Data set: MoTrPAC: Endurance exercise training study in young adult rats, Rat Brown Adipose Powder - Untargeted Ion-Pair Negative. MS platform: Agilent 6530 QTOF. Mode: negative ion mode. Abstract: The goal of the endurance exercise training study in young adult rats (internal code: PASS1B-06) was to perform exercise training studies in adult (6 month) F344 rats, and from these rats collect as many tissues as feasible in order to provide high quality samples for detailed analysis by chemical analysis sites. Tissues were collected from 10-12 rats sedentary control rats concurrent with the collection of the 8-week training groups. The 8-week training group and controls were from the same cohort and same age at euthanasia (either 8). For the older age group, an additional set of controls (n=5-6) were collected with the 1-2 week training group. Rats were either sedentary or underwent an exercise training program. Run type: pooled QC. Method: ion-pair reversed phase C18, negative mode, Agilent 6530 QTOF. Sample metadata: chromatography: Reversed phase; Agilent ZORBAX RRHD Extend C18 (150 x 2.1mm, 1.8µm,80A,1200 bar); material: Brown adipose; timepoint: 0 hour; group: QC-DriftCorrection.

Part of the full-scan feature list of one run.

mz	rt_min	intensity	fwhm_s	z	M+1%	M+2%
729.394	15.02	1.8e4	7	1	42	-
948.372	15.02	1.5e4	6	1	46	22
726.420	15.02	1.2e4	7	-	-	-
581.322	15.04	2.9e5	5	1	29	6
578.347	15.04	1.8e5	5	1	30	7
666.298	15.04	2.6e4	6	1	32	-
1100.653	15.04	1.9e4	4	1	52	21
715.380	15.04	1.4e4	7	1	38	15
836.253	15.04	1.1e4	7	1	29	-
657.337	15.05	5.8e4	7	1	34	8
594.342	15.05	3.9e4	6	1	34	11
509.289	15.05	3.5e4	5	1	29	-
727.380	15.05	1.2e4	7	1	40	-
339.200	15.07	1.6e5	12	1	20	6
671.353	15.07	9.5e4	6	1	32	10
608.357	15.07	5.9e4	6	1	32	8
362.237	15.07	3.6e4	4	1	22	-
603.405	15.07	1.7e4	12	1	39	-
756.331	15.07	1.1e4	6	-	-	-
698.287	15.09	2.4e5	4	1	37	9
695.312	15.09	1.6e5	4	1	38	11
597.305	15.09	1.0e5	5	1	32	8
483.273	15.09	2.4e4	5	1	33	-
1028.337	15.09	1.9e4	7	1	49	22
337.205	15.09	1.6e4	4	-	-	-
424.177	15.09	1.1e4	11	1	28	-
682.283	15.10	1.2e4	5	1	28	-
452.278	15.12	1.4e4	6	-	-	-
506.290	15.12	1.3e4	5	1	36	-
526.294	15.12	1.1e4	6	1	42	-
557.321	15.14	1.5e5	5	1	27	-
554.347	15.14	7.7e4	5	1	29	-
595.384	15.14	2.1e4	6	1	34	-
727.276	15.14	1.2e4	6	1	32	-
522.284	15.15	2.0e4	5	1	29	-
699.382	15.15	1.7e4	6	1	41	-
697.368	15.15	1.2e4	10	-	-	-
812.254	15.15	1.1e4	6	1	26	-
388.253	15.17	3.6e4	5	1	21	7
509.289	15.19	3.4e4	5	1	29	7
643.357	15.22	1.3e4	4	-	-	-
713.353	15.24	1.5e5	5	1	36	9
478.294	15.24	5.8e4	5	1	28	-
524.319	15.24	4.8e4	6	1	28	-
673.369	15.24	3.6e4	5	1	34	9
301.218	15.24	3.2e4	5	1	22	-
255.233	15.24	2.7e4	6	1	16	-
699.337	15.24	2.7e4	5	1	34	-
771.394	15.24	2.2e4	6	1	56	18
670.394	15.24	2.0e4	6	1	42	15
546.303	15.24	1.6e4	6	1	30	-
607.336	15.24	1.1e4	6	-	-	-
527.338	15.24	1.1e4	6	-	-	-
798.332	15.24	1.1e4	5	1	47	-
583.337	15.25	8.3e4	5	1	31	10
580.362	15.25	4.5e4	5	1	32	-
687.384	15.25	3.6e4	5	1	34	-
544.328	15.25	2.0e4	5	1	33	-
684.410	15.25	1.8e4	5	1	36	-
769.380	15.25	1.3e4	5	1	39	-
452.279	15.29	1.5e5	5	1	23	4
727.414	15.29	2.3e4	6	1	34	-
664.420	15.29	1.9e4	6	1	36	-
537.256	15.29	1.7e4	5	1	27	-
277.218	15.30	9.2e4	5	1	22	2
947.610	15.30	3.1e4	4	1	50	18
772.550	15.30	2.5e4	4	1	45	15
557.322	15.32	8.3e5	7	1	29	6
554.348	15.32	7.4e5	6	1	31	6
227.202	15.32	1.8e5	5	1	15	1
1052.654	15.32	1.5e5	5	1	53	16
642.299	15.32	5.5e4	8	1	29	-
722.534	15.32	4.3e4	4	1	43	12
1049.679	15.32	4.0e4	5	1	56	20
1137.631	15.32	3.5e4	6	1	51	18
636.350	15.32	3.0e4	6	1	37	-
639.325	15.32	2.6e4	6	1	34	-
312.178	15.32	1.5e4	4	-	-	-
146.966	15.34	4.2e4	39	-	-	-
727.277	15.34	1.8e4	10	1	29	10
409.237	15.34	1.1e4	7	-	-	-
281.249	15.35	2.0e4	5	1	18	-
812.254	15.35	1.8e4	10	1	28	11
599.321	15.37	4.2e4	5	1	32	-
550.335	15.37	2.8e4	6	1	33	11
619.319	15.37	2.1e4	6	1	46	11
413.291	15.37	1.7e4	4	-	-	-
973.626	15.39	1.9e4	5	1	53	17
478.295	15.40	3.1e5	5	1	26	6
982.992	15.40	8.6e4	5	1	22	3
563.272	15.40	4.2e4	5	1	29	7
980.016	15.40	3.5e4	4	1	22	-
648.250	15.40	1.7e4	6	1	30	-
560.301	15.40	1.5e4	5	1	29	-
580.363	15.42	1.0e5	6	1	31	7
999.642	15.42	1.4e4	4	1	55	22
685.359	15.42	1.4e4	4	1	39	-
528.311	15.42	1.3e4	5	1	27	-
583.337	15.44	1.8e5	6	1	28	7
729.386	15.44	3.7e4	5	1	41	8
